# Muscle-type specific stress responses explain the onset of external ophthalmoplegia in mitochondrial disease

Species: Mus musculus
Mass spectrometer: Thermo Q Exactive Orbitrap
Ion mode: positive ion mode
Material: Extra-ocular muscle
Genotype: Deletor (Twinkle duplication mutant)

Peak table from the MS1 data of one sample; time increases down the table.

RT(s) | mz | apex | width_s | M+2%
796 | 174.886 | 2.3e5 | 12 | -
796 | 144.924 | 1.3e5 | 6 | -
797 | 58.065 | 1.8e5 | 11 | -
797 | 268.864 | 1.1e5 | 22 | -
797 | 252.835 | 1.0e5 | 11 | -
799 | 158.922 | 4.7e5 | 33 | -
799 | 75.100 | 4.1e5 | 11 | -
799 | 139.123 | 3.1e5 | 9 | -
799 | 212.842 | 2.7e5 | 17 | -
799 | 366.822 | 1.3e5 | 25 | -
799 | 178.903 | 1.1e5 | 31 | -
799 | 160.908 | 9.7e4 | 11 | -
800 | 83.060 | 1.8e6 | 6 | -
800 | 322.832 | 4.0e5 | 21 | -
800 | 202.892 | 2.7e5 | 26 | -
800 | 236.870 | 1.5e5 | 24 | -
800 | 198.876 | 1.2e5 | 29 | -
800 | 428.822 | 1.1e5 | 20 | -
800 | 284.876 | 9.3e4 | 21 | -
800 | 324.830 | 8.1e4 | 17 | -
801 | 200.894 | 1.8e6 | 30 | -
801 | 274.826 | 1.4e5 | 19 | -
801 | 464.081 | 8.9e4 | 11 | -
801 | 306.884 | 8.1e4 | 22 | -
802 | 96.928 | 1.2e6 | 8 | -
802 | 138.919 | 3.5e5 | 8 | -
802 | 244.884 | 2.3e5 | 29 | -
806 | 59.061 | 1.8e6 | 30 | -
806 | 104.071 | 1.2e6 | 47 | -
806 | 88.076 | 6.3e5 | 142 | -
806 | 122.946 | 6.0e5 | 47 | -
806 | 80.954 | 5.3e5 | 45 | -
806 | 58.065 | 2.5e5 | 7 | -
806 | 76.076 | 1.0e5 | 21 | -
807 | 282.840 | 1.4e6 | 34 | 21
807 | 196.878 | 6.7e5 | 41 | -
807 | 340.804 | 1.5e5 | 33 | -
807 | 234.870 | 1.1e5 | 24 | -
808 | 64.016 | 1.2e6 | 8 | -
809 | 83.060 | 1.8e6 | 8 | -
809 | 344.840 | 3.1e5 | 31 | -
809 | 382.796 | 2.2e5 | 32 | -
809 | 164.898 | 1.3e5 | 41 | -
809 | 446.794 | 8.1e4 | 24 | -
810 | 234.834 | 3.2e5 | 38 | -
810 | 444.796 | 2.2e5 | 28 | -
810 | 544.752 | 8.5e4 | 31 | -
810 | 112.931 | 7.8e4 | 63 | -
812 | 174.896 | 9.1e5 | 53 | -
812 | 176.867 | 4.7e5 | 6 | -
812 | 118.082 | 1.3e5 | 26 | -
812 | 252.844 | 1.1e5 | 36 | -
812 | 178.865 | 1.0e5 | 12 | -
813 | 114.066 | 1.7e6 | 5 | -
814 | 338.806 | 4.9e5 | 33 | -
814 | 302.810 | 1.2e5 | 28 | -
815 | 176.867 | 4.2e5 | 19 | -
815 | 58.065 | 1.9e5 | 8 | -
815 | 160.896 | 1.8e5 | 21 | -
815 | 94.926 | 1.8e5 | 20 | -
815 | 299.817 | 1.2e5 | 25 | -
815 | 420.751 | 1.2e5 | 31 | -
815 | 218.892 | 8.7e4 | 40 | -
815 | 334.789 | 8.1e4 | 26 | -
816 | 460.770 | 4.8e5 | 29 | -
816 | 400.768 | 1.6e5 | 29 | -
816 | 606.752 | 1.5e5 | 28 | -
816 | 436.725 | 1.5e5 | 20 | -
816 | 268.946 | 9.1e4 | 28 | -
817 | 114.066 | 1.7e6 | 5 | -
817 | 260.858 | 1.0e6 | 41 | -
817 | 354.780 | 7.9e5 | 33 | -
817 | 398.770 | 4.0e5 | 32 | -
817 | 262.856 | 2.3e5 | 40 | -
817 | 422.814 | 2.0e5 | 29 | -
817 | 560.727 | 1.5e5 | 32 | -
817 | 498.725 | 1.0e5 | 23 | -
817 | 384.793 | 7.8e4 | 29 | -
819 | 138.919 | 9.5e5 | 18 | -
819 | 82.053 | 5.0e5 | 49 | -
819 | 139.123 | 3.9e5 | 52 | -
819 | 522.771 | 2.6e5 | 32 | -
819 | 232.040 | 8.7e4 | 60 | -
819 | 78.957 | 8.5e4 | 12 | -
819 | 316.814 | 8.2e4 | 42 | -
820 | 212.852 | 1.2e6 | 46 | -
820 | 176.165 | 2.6e5 | 19 | -
820 | 462.768 | 1.9e5 | 32 | -
820 | 176.864 | 1.8e5 | 19 | -
820 | 243.981 | 1.1e5 | 47 | -
820 | 176.937 | 9.3e4 | 28 | -
820 | 722.681 | 9.0e4 | 22 | -
820 | 324.856 | 7.8e4 | 41 | -
821 | 338.832 | 9.5e5 | 28 | 27
821 | 300.811 | 9.3e5 | 34 | -
821 | 360.814 | 8.5e5 | 31 | 28
821 | 278.830 | 7.7e5 | 33 | -
821 | 476.744 | 7.4e5 | 27 | -
821 | 218.866 | 6.6e5 | 38 | -
821 | 378.786 | 5.2e5 | 27 | -
821 | 414.744 | 4.4e5 | 25 | -
821 | 176.868 | 4.3e5 | 23 | -
821 | 322.858 | 3.6e5 | 31 | -
821 | 250.843 | 2.9e5 | 39 | -
821 | 622.726 | 2.7e5 | 28 | -
821 | 238.876 | 2.5e5 | 35 | -
821 | 306.774 | 1.7e5 | 27 | -
821 | 640.699 | 1.7e5 | 22 | -
821 | 252.806 | 1.6e5 | 36 | -
821 | 540.742 | 1.5e5 | 27 | -
821 | 624.725 | 1.4e5 | 23 | -
821 | 81.988 | 1.2e5 | 39 | -
821 | 524.769 | 1.0e5 | 19 | -
821 | 350.764 | 9.0e4 | 16 | -
821 | 738.656 | 8.7e4 | 16 | -
822 | 370.754 | 7.8e5 | 27 | -
822 | 538.745 | 3.4e5 | 26 | -
822 | 356.778 | 2.7e5 | 28 | -
822 | 58.065 | 2.2e5 | 9 | -
822 | 416.742 | 2.1e5 | 23 | -
822 | 440.786 | 2.0e5 | 25 | -
822 | 156.042 | 1.8e5 | 34 | -
822 | 160.894 | 1.4e5 | 9 | -
822 | 660.682 | 1.2e5 | 21 | -
822 | 380.784 | 8.0e4 | 29 | -
823 | 59.061 | 1.9e6 | 14 | -
823 | 104.071 | 1.1e6 | 21 | -
823 | 180.871 | 9.3e5 | 35 | -
823 | 98.926 | 1.4e5 | 38 | -
823 | 236.838 | 1.0e5 | 28 | -
824 | 69.045 | 3.7e5 | 36 | -
824 | 478.742 | 2.8e5 | 25 | -
824 | 214.850 | 2.7e5 | 45 | -
824 | 290.800 | 1.6e5 | 33 | -
824 | 388.719 | 7.7e4 | 16 | -
826 | 376.788 | 1.4e6 | 28 | -
826 | 234.840 | 8.4e5 | 32 | -
826 | 250.808 | 5.3e5 | 39 | -
826 | 438.788 | 5.3e5 | 26 | -
826 | 176.883 | 3.8e5 | 25 | -
826 | 372.752 | 2.8e5 | 28 | -
826 | 638.700 | 2.6e5 | 26 | -
826 | 234.865 | 1.8e5 | 33 | -
827 | 250.051 | 8.2e5 | 54 | -
827 | 176.869 | 5.8e5 | 13 | -
827 | 175.144 | 2.3e5 | 14 | -
827 | 318.783 | 2.2e5 | 28 | -
827 | 118.083 | 1.6e5 | 27 | -
827 | 576.700 | 1.5e5 | 27 | -
827 | 176.894 | 1.4e5 | 45 | -
827 | 178.867 | 1.2e5 | 11 | -
827 | 312.808 | 1.1e5 | 28 | -
827 | 280.828 | 9.7e4 | 26 | -
827 | 676.655 | 9.5e4 | 21 | -
828 | 179.877 | 1.4e5 | 34 | -
828 | 152.920 | 9.2e4 | 58 | -
829 | 59.061 | 1.7e6 | 5 | -
829 | 79.990 | 1.1e6 | 31 | -
829 | 140.918 | 2.1e5 | 33 | -
829 | 332.789 | 1.3e5 | 26 | -
829 | 160.894 | 1.2e5 | 18 | -
829 | 178.865 | 1.0e5 | 27 | -
829 | 578.698 | 8.8e4 | 23 | -
830 | 176.886 | 1.5e5 | 18 | -
830 | 452.699 | 9.3e4 | 23 | -
831 | 301.152 | 9.9e4 | 15 | -
833 | 176.868 | 3.8e5 | 14 | -
834 | 138.919 | 8.3e5 | 8 | -
834 | 176.884 | 2.9e5 | 25 | -
834 | 194.877 | 2.7e5 | 55 | -
834 | 157.134 | 8.6e4 | 25 | -
836 | 138.920 | 7.8e5 | 7 | -
840 | 137.980 | 1.2e5 | 128 | -
840 | 109.076 | 8.3e4 | 18 | -
841 | 236.149 | 1.7e5 | 21 | -
842 | 277.095 | 2.0e5 | 70 | -
846 | 114.066 | 1.9e6 | 35 | -
846 | 59.061 | 1.8e6 | 8 | -
846 | 126.103 | 1.1e6 | 25 | -
846 | 104.071 | 1.0e6 | 23 | -
846 | 69.045 | 3.6e5 | 18 | -
846 | 118.091 | 1.3e5 | 56 | -
847 | 153.958 | 1.1e5 | 86 | -
849 | 144.927 | 6.8e5 | 11 | -
852 | 59.061 | 1.6e6 | 8 | -
852 | 74.098 | 2.1e5 | 5 | -
855 | 90.091 | 4.6e5 | 35 | -
862 | 204.154 | 2.9e5 | 19 | -
863 | 58.065 | 1.8e5 | 23 | -
865 | 78.956 | 1.2e6 | 8 | -
865 | 79.990 | 2.6e5 | 28 | -
866 | 59.061 | 1.5e6 | 19 | -
868 | 61.040 | 4.2e5 | 26 | -
874 | 78.956 | 7.8e5 | 14 | -
875 | 114.066 | 1.9e6 | 36 | -
875 | 58.065 | 1.8e5 | 14 | -
883 | 104.107 | 8.3e5 | 6 | -
883 | 74.094 | 1.5e5 | 10 | -
883 | 347.229 | 1.4e5 | 18 | -
884 | 136.022 | 3.6e5 | 8 | -
884 | 298.187 | 1.1e5 | 23 | -
886 | 189.160 | 1.5e6 | 16 | 1
887 | 139.123 | 3.3e5 | 10 | -
887 | 87.092 | 9.1e4 | 43 | -
890 | 191.139 | 2.7e5 | 17 | -
892 | 204.134 | 8.5e4 | 14 | -
896 | 59.061 | 1.6e6 | 19 | -
897 | 133.097 | 6.1e5 | 18 | -
897 | 139.123 | 3.6e5 | 58 | -
897 | 218.150 | 3.1e5 | 15 | -
897 | 179.128 | 2.8e5 | 14 | -
897 | 177.087 | 8.5e4 | 18 | -
898 | 132.077 | 6.0e5 | 5 | -
898 | 58.065 | 3.5e5 | 14 | -
898 | 104.103 | 1.9e5 | 6 | -
902 | 104.071 | 1.2e6 | 41 | -
902 | 357.250 | 5.4e5 | 19 | -
904 | 58.065 | 6.4e5 | 6 | -
904 | 104.103 | 4.0e5 | 12 | -
905 | 83.060 | 1.7e6 | 11 | -
905 | 104.071 | 1.3e6 | 12 | -
905 | 94.930 | 1.1e6 | 21 | -
905 | 148.097 | 3.5e5 | 144 | -
905 | 358.253 | 1.0e5 | 20 | -
909 | 69.045 | 3.4e5 | 153 | -
910 | 118.091 | 1.2e5 | 38 | -
911 | 157.097 | 3.1e5 | 24 | -
911 | 104.135 | 2.1e5 | 18 | -
911 | 104.113 | 1.7e5 | 22 | -
911 | 104.080 | 1.5e5 | 17 | -
911 | 104.116 | 1.2e5 | 25 | -
911 | 104.097 | 9.2e4 | 27 | -
913 | 58.065 | 8.6e5 | 9 | -
915 | 59.073 | 2.3e5 | 34 | -
916 | 83.060 | 1.6e6 | 7 | -
916 | 60.081 | 7.7e5 | 14 | -
916 | 75.100 | 6.4e5 | 7 | -
917 | 59.061 | 1.6e6 | 19 | -
917 | 58.065 | 8.2e5 | 13 | -
917 | 325.160 | 1.0e5 | 15 | -
918 | 136.022 | 5.0e5 | 63 | -
918 | 199.084 | 9.5e4 | 17 | -
919 | 83.061 | 1.3e6 | 8 | -
919 | 234.870 | 8.0e4 | 61 | -
921 | 104.071 | 1.4e6 | 45 | -
921 | 86.060 | 1.9e5 | 17 | -
922 | 161.128 | 1.1e6 | 20 | -
924 | 212.846 | 1.2e5 | 13 | -
925 | 228.820 | 2.3e5 | 13 | -
925 | 190.864 | 2.2e5 | 13 | -
925 | 144.102 | 2.0e5 | 20 | -
925 | 174.890 | 8.2e4 | 11 | -
928 | 61.040 | 5.2e5 | 18 | -
928 | 118.082 | 1.4e5 | 53 | -
928 | 162.132 | 7.9e4 | 19 | -
929 | 189.135 | 5.2e5 | 19 | -
929 | 180.105 | 3.2e5 | 26 | -
930 | 118.091 | 8.9e4 | 8 | -
939 | 76.076 | 5.2e5 | 21 | -
942 | 265.112 | 1.4e5 | 35 | -
943 | 103.087 | 8.4e4 | 33 | -
944 | 139.018 | 1.1e6 | 89 | -
951 | 233.924 | 8.3e4 | 42 | -
955 | 112.087 | 6.2e5 | 8 | -
956 | 59.061 | 1.4e6 | 12 | -
965 | 58.065 | 2.3e5 | 5 | -
965 | 324.063 | 9.1e4 | 23 | -
965 | 146.980 | 8.8e4 | 124 | -
966 | 114.066 | 1.7e6 | 36 | -
966 | 185.069 | 4.8e5 | 18 | 9
966 | 212.105 | 9.5e4 | 29 | -
966 | 207.051 | 9.3e4 | 17 | -
967 | 59.061 | 1.5e6 | 19 | -
967 | 104.071 | 1.3e6 | 13 | -
967 | 83.060 | 1.1e6 | 32 | -
967 | 148.116 | 8.3e5 | 15 | -
967 | 84.081 | 6.2e5 | 15 | -
967 | 132.077 | 4.2e5 | 5 | -
967 | 129.102 | 2.0e5 | 15 | -
967 | 257.153 | 1.9e5 | 318 | -
967 | 226.086 | 1.5e5 | 19 | -
967 | 267.113 | 1.3e5 | 21 | -
967 | 210.109 | 9.3e4 | 18 | -
968 | 191.103 | 9.5e5 | 18 | -
968 | 358.200 | 3.8e5 | 12 | -
968 | 169.095 | 3.0e5 | 19 | -
968 | 315.188 | 8.2e4 | 11 | -
969 | 293.218 | 1.3e5 | 11 | -
969 | 267.059 | 9.3e4 | 24 | -
972 | 128.071 | 1.6e5 | 29 | -
972 | 251.135 | 9.7e4 | 19 | -
974 | 136.022 | 4.1e5 | 6 | -
975 | 139.018 | 1.3e6 | 37 | -
975 | 113.090 | 2.6e5 | 11 | -
975 | 212.105 | 7.7e4 | 33 | -
976 | 144.982 | 1.5e5 | 167 | -
978 | 118.083 | 1.1e5 | 15 | -
982 | 164.128 | 1.2e5 | 24 | -
985 | 132.077 | 1.2e6 | 5 | -
986 | 136.022 | 4.0e5 | 14 | -
993 | 83.060 | 1.1e6 | 8 | -
994 | 114.066 | 1.8e6 | 17 | -
994 | 104.071 | 1.6e6 | 46 | -
994 | 59.061 | 1.5e6 | 19 | -
994 | 95.060 | 6.0e5 | 74 | -
994 | 61.040 | 5.3e5 | 55 | -
994 | 58.065 | 1.8e5 | 7 | -
998 | 136.022 | 4.1e5 | 12 | -
998 | 118.082 | 1.2e5 | 17 | -
998 | 244.033 | 9.4e4 | 164 | -
998 | 112.083 | 7.8e4 | 58 | -
999 | 300.984 | 9.2e4 | 143 | -
1000 | 175.110 | 1.0e5 | 24 | -
1004 | 83.060 | 1.0e6 | 11 | -
1006 | 164.067 | 4.8e5 | 392 | -
1006 | 139.123 | 3.4e5 | 71 | -
1006 | 175.111 | 2.0e5 | 18 | -
1006 | 175.113 | 1.9e5 | 17 | -
1007 | 114.066 | 1.7e6 | 11 | -
1007 | 58.065 | 1.8e5 | 17 | -
1007 | 254.092 | 1.7e5 | 18 | -
1007 | 175.126 | 1.6e5 | 19 | -
1007 | 177.123 | 1.0e5 | 18 | -
1009 | 158.092 | 6.9e5 | 18 | -
1009 | 70.065 | 2.2e5 | 30 | -
1009 | 113.084 | 1.1e5 | 71 | -
1010 | 175.127 | 2.2e5 | 18 | -
1010 | 213.075 | 1.4e5 | 19 | -
1011 | 219.109 | 8.3e5 | 17 | -
1011 | 238.115 | 1.7e5 | 17 | -
1011 | 386.206 | 9.3e4 | 12 | -
1012 | 176.116 | 4.6e5 | 18 | -
1012 | 130.098 | 2.2e5 | 18 | -
1012 | 197.101 | 1.7e5 | 17 | -
1012 | 127.098 | 1.5e5 | 13 | -
1013 | 113.090 | 5.0e5 | 17 | -
1014 | 132.077 | 5.5e5 | 5 | -
1016 | 83.060 | 1.0e6 | 25 | -
1016 | 118.082 | 1.1e5 | 26 | -
1020 | 58.065 | 1.8e5 | 5 | -
1020 | 118.091 | 1.2e5 | 167 | -
1022 | 59.061 | 1.4e6 | 57 | -
1022 | 61.040 | 5.2e5 | 15 | -
1023 | 139.018 | 1.2e6 | 43 | -
1026 | 166.064 | 8.2e4 | 276 | -
1028 | 114.066 | 1.5e6 | 8 | -
1028 | 113.090 | 4.2e5 | 18 | -
1033 | 61.040 | 4.9e5 | 6 | -
1033 | 132.077 | 2.7e5 | 5 | -
1038 | 114.066 | 1.5e6 | 11 | -
1038 | 148.097 | 3.4e5 | 29 | -
1039 | 58.065 | 1.9e5 | 19 | -
1041 | 139.018 | 1.3e6 | 25 | -
1041 | 104.071 | 1.2e6 | 35 | -
1041 | 83.060 | 9.8e5 | 56 | -
1041 | 136.022 | 4.4e5 | 29 | -
1041 | 139.123 | 3.4e5 | 18 | -
1042 | 218.984 | 6.7e5 | 271 | -
1042 | 189.135 | 1.1e5 | 18 | -
1042 | 316.961 | 7.9e4 | 133 | -
1048 | 143.040 | 3.1e5 | 96 | -
1051 | 114.066 | 1.4e6 | 7 | -
1051 | 203.007 | 5.2e5 | 241 | -
1051 | 125.038 | 1.7e5 | 380 | -
1051 | 82.014 | 1.3e5 | 168 | -
1053 | 177.958 | 7.9e4 | 275 | -
1056 | 58.065 | 1.7e5 | 6 | -
1056 | 276.975 | 1.1e5 | 255 | -
1057 | 139.123 | 3.5e5 | 7 | -
1059 | 139.018 | 1.1e6 | 5 | -
1063 | 114.066 | 1.4e6 | 10 | -
1065 | 139.018 | 1.1e6 | 7 | -
1065 | 124.041 | 1.3e5 | 18 | -
1065 | 275.934 | 7.7e4 | 112 | -
1066 | 139.123 | 3.3e5 | 13 | -
1069 | 118.082 | 1.2e5 | 43 | -
1071 | 58.065 | 1.7e5 | 21 | -
1073 | 61.040 | 5.0e5 | 20 | -
1075 | 136.022 | 4.0e5 | 10 | -
1075 | 148.097 | 3.1e5 | 25 | -
1076 | 118.083 | 9.8e4 | 7 | -
1076 | 217.951 | 8.8e4 | 155 | -
1078 | 139.123 | 3.3e5 | 12 | -
1078 | 180.044 | 1.6e5 | 373 | -
1078 | 260.011 | 1.5e5 | 205 | -
1079 | 114.066 | 1.6e6 | 21 | -
1079 | 143.040 | 3.3e5 | 35 | -
1079 | 118.092 | 9.2e4 | 17 | -
1081 | 69.045 | 3.1e5 | 31 | -
1081 | 58.065 | 1.6e5 | 7 | -
1084 | 212.106 | 8.2e4 | 101 | -
1085 | 139.018 | 1.4e6 | 20 | -
1085 | 123.040 | 1.1e6 | 224 | -
1085 | 136.022 | 4.4e5 | 8 | -
1085 | 255.097 | 2.2e5 | 38 | -
1088 | 118.082 | 1.2e5 | 39 | -
1088 | 212.084 | 7.9e4 | 119 | -
1091 | 104.071 | 1.3e6 | 62 | -
1091 | 61.040 | 5.5e5 | 18 | -
1091 | 69.045 | 3.1e5 | 169 | -
